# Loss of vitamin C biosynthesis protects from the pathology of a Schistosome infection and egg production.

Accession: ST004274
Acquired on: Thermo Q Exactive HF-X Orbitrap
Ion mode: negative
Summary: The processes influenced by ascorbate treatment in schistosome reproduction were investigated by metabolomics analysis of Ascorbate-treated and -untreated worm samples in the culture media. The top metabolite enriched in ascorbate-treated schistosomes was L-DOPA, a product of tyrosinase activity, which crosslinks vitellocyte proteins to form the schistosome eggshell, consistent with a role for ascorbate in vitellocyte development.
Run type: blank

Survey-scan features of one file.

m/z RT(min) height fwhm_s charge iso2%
332.147 5.81 2.1e5 8 - -
184.062 5.81 1.5e5 25 - -
131.046 5.81 1.4e5 11 - -
177.041 5.81 1.3e5 15 - -
215.093 5.81 1.3e5 9 - -
308.187 5.81 1.3e5 13 - -
278.055 5.81 1.0e5 8 - -
94.963 5.81 9.5e4 31 - -
165.041 5.81 8.9e4 11 - -
217.108 5.81 8.1e4 6 - -
151.029 5.81 5.6e4 8 - -
152.887 5.83 1.6e6 7 - -
80.917 5.83 1.4e6 6 - -
78.919 5.83 1.3e6 6 - -
118.900 5.83 6.9e5 11 - -
151.890 5.83 4.2e5 10 - -
309.171 5.83 3.6e5 13 1 73
135.895 5.83 2.9e5 15 - -
116.035 5.83 2.9e5 24 - -
140.072 5.83 2.8e5 19 - -
99.009 5.83 2.6e5 111 - -
157.051 5.83 2.2e5 19 - -
120.897 5.83 2.0e5 10 - -
125.097 5.83 1.9e5 9 - -
154.869 5.83 1.7e5 10 - -
158.871 5.83 1.7e5 18 - -
215.033 5.83 1.5e5 9 - -
243.088 5.83 1.4e5 11 - -
227.093 5.83 1.3e5 10 - -
189.077 5.83 1.2e5 14 - -
221.025 5.83 1.2e5 31 - -
256.060 5.83 1.2e5 7 - -
166.980 5.83 1.2e5 8 - -
96.952 5.83 1.1e5 13 - -
239.004 5.83 1.0e5 7 - -
168.975 5.83 9.8e4 7 - -
72.009 5.83 6.6e4 15 - -
199.061 5.83 6.0e4 10 - -
166.054 5.84 1.4e6 11 - -
135.945 5.84 9.6e5 23 - -
252.942 5.84 6.9e5 9 - -
174.964 5.84 3.9e5 9 - -
327.182 5.84 3.3e5 13 1 -
161.057 5.84 3.1e5 9 - -
197.958 5.84 2.9e5 9 - -
94.990 5.84 1.9e5 10 - -
132.923 5.84 1.8e5 8 - -
227.104 5.84 1.7e5 10 - -
159.066 5.84 1.6e5 24 - -
229.072 5.84 1.6e5 9 - -
275.935 5.84 1.6e5 8 - -
253.942 5.84 1.5e5 8 - -
199.954 5.84 1.5e5 7 - -
283.192 5.84 1.5e5 13 - -
173.046 5.84 1.3e5 13 - -
277.932 5.84 1.2e5 7 - -
185.082 5.84 1.1e5 14 - -
650.138 5.84 1.1e5 6 - -
265.148 5.84 1.1e5 14 - -
236.800 5.84 1.1e5 7 - -
86.025 5.84 1.0e5 44 - -
173.968 5.84 9.8e4 8 - -
144.067 5.84 9.7e4 13 - -
202.083 5.84 8.7e4 7 - -
437.053 5.84 7.8e4 7 - -
212.883 5.84 7.5e4 8 - -
299.259 5.84 6.6e4 16 - -
164.035 5.84 6.2e4 15 - -
110.899 5.86 1.1e6 9 - -
151.026 5.86 1.1e6 15 - -
198.954 5.86 1.1e6 9 - -
137.940 5.86 4.1e5 18 - -
229.083 5.86 4.0e5 10 - -
254.939 5.86 3.2e5 8 - -
224.166 5.86 3.1e5 14 - -
158.082 5.86 2.3e5 8 - -
282.208 5.86 2.2e5 9 - -
156.043 5.86 2.0e5 7 - -
251.945 5.86 2.0e5 9 - -
238.108 5.86 1.8e5 13 - -
153.030 5.86 1.7e5 45 - -
311.912 5.86 1.4e5 8 - -
241.094 5.86 1.4e5 10 - -
176.961 5.86 1.4e5 7 - -
255.241 5.86 1.3e5 8 - -
232.925 5.86 1.3e5 8 - -
180.860 5.86 1.2e5 9 - -
278.938 5.86 9.7e4 6 - -
131.957 5.86 9.3e4 5 - -
162.842 5.86 8.7e4 6 - -
171.041 5.86 8.5e4 8 - -
166.861 5.86 8.3e4 10 - -
377.948 5.86 8.2e4 8 - -
154.051 5.86 8.1e4 15 - -
165.067 5.86 6.3e4 74 - -
363.972 5.86 6.1e4 8 - -
212.093 5.86 5.8e4 16 - -
200.912 5.86 5.1e4 5 - -
130.957 5.88 1.7e6 10 - -
108.902 5.88 1.7e6 10 - -
210.932 5.88 6.5e5 14 - -
132.954 5.88 6.0e5 10 - -
257.925 5.88 4.8e5 11 - -
312.909 5.88 4.1e5 10 1 43
169.098 5.88 3.8e5 10 - -
243.062 5.88 2.9e5 9 - -
325.185 5.88 2.6e5 30 1 -
302.928 5.88 2.1e5 9 - -
293.176 5.88 2.1e5 9 - -
237.125 5.88 1.9e5 11 - -
209.934 5.88 1.8e5 14 - -
277.071 5.88 1.6e5 7 - -
356.915 5.88 1.6e5 9 - -
96.009 5.88 1.6e5 50 - -
300.749 5.88 1.5e5 9 - -
304.016 5.88 1.2e5 11 - -
168.858 5.88 1.2e5 7 - -
186.114 5.88 1.2e5 13 - -
240.161 5.88 1.1e5 8 - -
94.030 5.88 1.1e5 39 - -
271.228 5.88 1.0e5 16 - -
234.931 5.88 9.7e4 9 - -
266.804 5.88 9.3e4 7 - -
319.990 5.88 8.9e4 13 - -
154.881 5.88 8.9e4 9 - -
358.912 5.88 8.4e4 8 - -
434.893 5.88 7.9e4 8 - -
379.909 5.88 7.7e4 8 - -
72.943 5.88 7.3e4 5 - -
99.020 5.88 6.9e4 22 - -
236.106 5.88 6.9e4 7 - -
212.928 5.88 6.9e4 8 - -
170.082 5.88 5.5e4 14 - -
196.065 5.90 1.0e6 13 1 6
276.932 5.90 5.4e5 11 - -
102.020 5.90 4.3e5 15 - -
259.921 5.90 3.4e5 8 - -
406.902 5.90 2.4e5 9 - -
260.918 5.90 2.0e5 9 - -
112.896 5.90 1.8e5 10 - -
380.905 5.90 1.7e5 9 - -
339.200 5.90 1.7e5 14 - -
223.074 5.90 1.4e5 13 - -
417.180 5.90 1.4e5 9 - -
215.056 5.90 1.4e5 16 - -
242.176 5.90 1.4e5 10 - -
226.816 5.90 1.3e5 8 - -
92.945 5.90 1.0e5 10 - -
282.778 5.90 9.8e4 8 - -
80.965 5.90 9.4e4 8 - -
210.842 5.90 9.3e4 10 - -
178.859 5.90 8.5e4 7 - -
361.975 5.90 8.5e4 8 - -
228.813 5.90 7.9e4 7 - -
379.946 5.90 7.5e4 6 - -
174.861 5.90 7.3e4 7 - -
334.913 5.90 6.8e4 7 - -
211.931 5.90 6.5e4 14 - -
437.904 5.90 6.2e4 5 - -
155.108 5.90 6.2e4 14 - -
141.092 5.90 5.6e4 37 - -
435.907 5.90 5.2e4 6 - -
155.037 5.90 4.9e4 11 - -
114.056 5.92 1.0e6 5 - -
385.975 5.92 5.3e5 38 - -
329.923 5.92 4.5e5 10 - -
284.775 5.92 2.1e5 9 - -
268.801 5.92 1.4e5 9 - -
302.746 5.92 1.0e5 8 - -
306.013 5.92 9.7e4 9 - -
156.067 5.92 9.1e4 16 - -
163.040 5.92 8.8e4 15 - -
270.798 5.92 8.7e4 6 - -
165.058 5.92 8.6e4 13 - -
94.927 5.92 7.9e4 11 - -
312.172 5.92 7.6e4 18 - -
169.834 5.94 1.6e6 16 - -
126.017 5.94 5.9e5 41 - -
171.832 5.94 4.9e5 7 - -
164.072 5.94 3.6e5 30 - -
111.009 5.94 1.3e5 42 - -
255.225 5.94 1.3e5 16 - -
286.772 5.94 1.2e5 9 - -
223.029 5.94 1.0e5 28 - -
298.752 5.94 8.8e4 7 - -
112.015 5.94 8.1e4 19 - -
158.061 5.94 8.1e4 31 - -
94.998 5.94 8.0e4 34 - -
160.842 5.94 7.9e4 8 - -
208.845 5.94 7.5e4 8 - -
134.926 5.94 6.9e4 21 - -
156.030 5.94 6.3e4 13 - -
199.805 5.94 5.8e4 6 - -
179.014 5.96 1.5e5 34 - -
297.153 5.96 1.4e5 24 - -
234.981 5.96 1.3e5 36 - -
74.962 5.96 1.0e5 12 - -
241.145 5.96 6.8e4 15 - -
215.129 5.96 6.5e4 20 - -
355.006 5.96 6.2e4 6 - -
192.067 5.96 5.7e4 6 - -
268.946 5.98 6.2e4 8 - -
230.986 5.98 4.9e4 12 - -
163.062 6.00 1.4e5 21 - -
141.924 6.00 8.1e4 53 - -
118.952 6.00 6.5e4 10 - -
124.004 6.00 5.6e4 14 - -
76.970 6.02 4.2e5 22 - -
95.980 6.02 2.0e5 20 - -
165.041 6.02 1.2e5 15 - -
119.947 6.02 7.0e4 28 - -
119.060 6.04 1.1e5 16 - -
224.013 6.04 1.0e5 22 - -
299.027 6.04 7.6e4 14 - -
180.067 6.06 1.3e6 7 - -
73.029 6.06 7.3e5 34 - -
169.993 6.06 1.3e5 33 - -
96.977 6.06 1.3e5 13 - -
316.880 6.06 7.4e4 17 - -
176.984 6.06 6.8e4 17 - -
255.311 6.07 1.5e5 15 - -
271.105 6.07 1.3e5 36 - -
119.011 6.07 1.1e5 16 - -
283.355 6.07 6.8e4 13 - -
80.012 6.07 6.4e4 10 - -
240.871 6.07 6.3e4 12 - -
114.079 6.07 6.0e4 14 - -
94.998 6.07 5.9e4 16 - -
116.049 6.07 5.4e4 10 - -
160.062 6.07 4.8e4 15 - -
351.102 6.09 7.1e4 12 - -
165.058 6.09 6.9e4 21 - -
173.045 6.09 5.5e4 14 - -
169.123 6.09 5.3e4 6 - -
307.112 6.11 1.0e6 15 1 6
114.936 6.11 3.9e5 47 - -
229.135 6.11 2.8e5 14 1 -
100.986 6.11 1.0e5 22 - -
158.970 6.11 9.6e4 31 - -
137.996 6.11 9.3e4 32 - -
180.088 6.11 8.0e4 21 - -
272.098 6.11 7.3e4 39 - -
373.084 6.11 5.5e4 9 - -
197.155 6.11 5.3e4 34 - -
116.934 6.13 1.5e5 45 - -
168.050 6.13 9.5e4 28 - -
144.975 6.13 7.6e4 16 - -
174.012 6.13 6.3e4 14 - -
116.095 6.13 5.9e4 16 - -
141.049 6.13 5.8e4 14 - -
214.867 6.13 5.7e4 12 - -
139.015 6.13 4.9e4 8 - -
238.911 6.15 8.1e4 32 - -
202.049 6.15 6.3e4 20 - -
114.980 6.15 6.1e4 30 - -
167.021 6.17 2.7e5 31 - -
96.977 6.17 9.6e4 6 - -
160.949 6.17 7.2e4 21 - -
255.230 6.19 2.9e5 7 - -
172.015 6.19 1.8e5 16 - -
238.025 6.19 1.2e5 16 - -
283.257 6.19 1.0e5 24 - -
248.058 6.19 6.1e4 22 - -
139.975 6.19 4.9e4 17 - -
176.826 6.21 1.1e5 13 - -
136.863 6.21 9.2e4 9 - -
222.937 6.21 6.4e4 22 - -
240.022 6.21 4.9e4 12 - -
154.966 6.23 7.1e4 28 - -
125.044 6.23 5.0e4 15 - -
84.991 6.25 9.6e4 45 - -
250.145 6.25 5.3e4 25 - -
130.992 6.25 5.1e4 11 - -
158.912 6.25 5.0e4 21 - -
151.061 6.27 1.8e5 18 - -
96.977 6.27 6.1e4 5 - -
198.075 6.27 5.6e4 11 - -
196.059 6.29 1.5e5 13 - -
114.078 6.29 1.3e5 15 - -
116.095 6.29 1.0e5 20 - -
176.983 6.30 7.1e4 7 - -
156.965 6.30 5.5e4 24 - -
448.179 6.32 1.3e5 15 - -
283.352 6.32 1.0e5 24 - -
164.039 6.32 6.2e4 26 - -
249.920 6.34 1.2e5 15 - -
247.923 6.34 1.0e5 11 - -
96.977 6.34 7.1e4 7 - -
204.913 6.34 5.0e4 17 - -
165.058 6.36 7.8e4 18 - -
317.032 6.36 7.3e4 16 - -
196.984 6.36 5.7e4 29 - -
295.050 6.38 1.4e6 16 1 38
166.054 6.38 1.1e6 18 - -
313.021 6.38 1.2e5 18 - -
185.994 6.38 1.1e5 9 - -
393.027 6.38 5.9e4 15 - -
259.073 6.40 1.1e6 16 1 4
311.024 6.40 2.6e5 16 - -
341.077 6.40 1.5e5 15 - -
475.190 6.40 1.5e5 13 - -
255.241 6.40 1.3e5 9 - -
357.050 6.40 1.2e5 17 - -
411.057 6.40 9.6e4 18 - -
128.062 6.40 7.7e4 16 - -
210.038 6.40 6.4e4 16 - -
275.048 6.42 2.8e5 17 - -
238.089 6.42 1.7e5 11 - -
175.828 6.42 1.5e5 13 - -
79.958 6.42 1.5e5 16 - -
320.098 6.42 7.6e4 14 - -
90.010 6.42 5.9e4 59 - -
291.028 6.42 5.9e4 34 - -
555.130 6.42 4.9e4 10 - -
176.826 6.44 8.1e5 14 - -
497.172 6.44 7.6e5 13 1 10
513.146 6.44 2.6e5 11 1 -
156.998 6.44 2.1e5 46 - -
367.106 6.44 1.7e5 13 - -
238.091 6.44 1.5e5 14 - -
388.116 6.44 1.4e5 8 - -
178.823 6.44 1.2e5 9 - -
322.069 6.44 1.2e5 16 - -
167.837 6.44 9.0e4 8 - -
124.004 6.44 7.8e4 28 - -
130.992 6.44 7.6e4 9 - -
169.834 6.44 7.2e4 8 - -
111.045 6.44 6.1e4 30 - -
160.911 6.44 5.6e4 30 - -
571.104 6.44 5.1e4 7 - -
417.155 6.46 2.1e5 10 1 -
255.226 6.46 1.9e5 66 - -
257.058 6.46 1.0e5 15 - -
308.099 6.46 9.8e4 9 - -
423.079 6.46 7.3e4 9 - -
335.060 6.46 7.0e4 6 - -
163.051 6.46 5.6e4 45 - -
174.827 6.48 1.0e6 15 - -
263.899 6.48 1.3e5 8 - -
261.902 6.48 9.6e4 7 - -
168.795 6.48 9.0e4 13 - -
395.081 6.48 7.4e4 10 - -
439.053 6.48 6.7e4 8 - -
237.080 6.48 5.1e4 9 - -
441.224 6.48 5.0e4 26 - -
319.095 6.50 8.1e5 14 - -
335.069 6.50 2.7e5 15 - -
195.855 6.50 1.4e5 14 - -
147.030 6.50 1.1e5 31 - -
401.098 6.50 9.9e4 11 - -
151.051 6.50 7.5e4 38 - -
352.130 6.50 7.2e4 16 - -
157.062 6.50 6.7e4 45 - -
176.829 6.50 6.6e4 17 - -
139.051 6.50 5.3e4 23 - -
101.061 6.51 1.7e6 5 - -
237.025 6.51 1.7e5 9 - -
255.241 6.51 1.6e5 20 - -
159.103 6.51 1.2e5 6 - -
283.177 6.51 1.2e5 7 - -
282.252 6.51 9.0e4 98 - -
311.296 6.51 6.6e4 64 - -
168.796 6.51 5.4e4 9 - -
300.491 6.51 5.4e4 38 - -
130.059 6.51 5.1e4 34 - -
262.976 6.51 4.9e4 8 - -
179.056 6.53 4.2e5 18 - -
141.020 6.53 1.7e5 22 - -
417.072 6.53 8.3e4 15 - -
170.875 6.53 8.2e4 11 - -
170.793 6.53 6.5e4 13 - -
168.878 6.53 6.4e4 8 - -
172.958 6.55 1.6e6 13 - -
141.048 6.55 3.0e5 14 - -
119.059 6.55 1.9e5 23 - -
71.014 6.55 1.6e5 22 - -
136.974 6.55 9.9e4 27 - -
123.020 6.55 6.7e4 43 - -
320.997 6.55 6.1e4 13 - -
141.007 6.55 4.9e4 27 - -
300.493 6.55 4.9e4 25 - -
278.933 6.55 4.9e4 20 - -
174.992 6.57 5.4e5 30 - -
242.052 6.57 1.8e5 24 - -
194.878 6.57 1.2e5 20 - -
136.863 6.57 1.1e5 24 - -
176.981 6.57 7.8e4 27 - -
137.991 6.57 5.0e4 27 - -
243.968 6.57 5.0e4 14 - -
89.026 6.59 2.6e5 22 - -
255.225 6.59 1.8e5 22 - -
141.020 6.59 1.6e5 9 - -
136.048 6.59 1.3e5 36 - -
194.989 6.59 8.4e4 26 - -
141.030 6.59 5.9e4 12 - -
225.150 6.59 5.3e4 5 - -
338.999 6.59 4.9e4 7 - -
299.006 6.61 3.2e5 16 - -
244.965 6.61 2.6e5 15 - -
119.011 6.61 2.0e5 36 - -
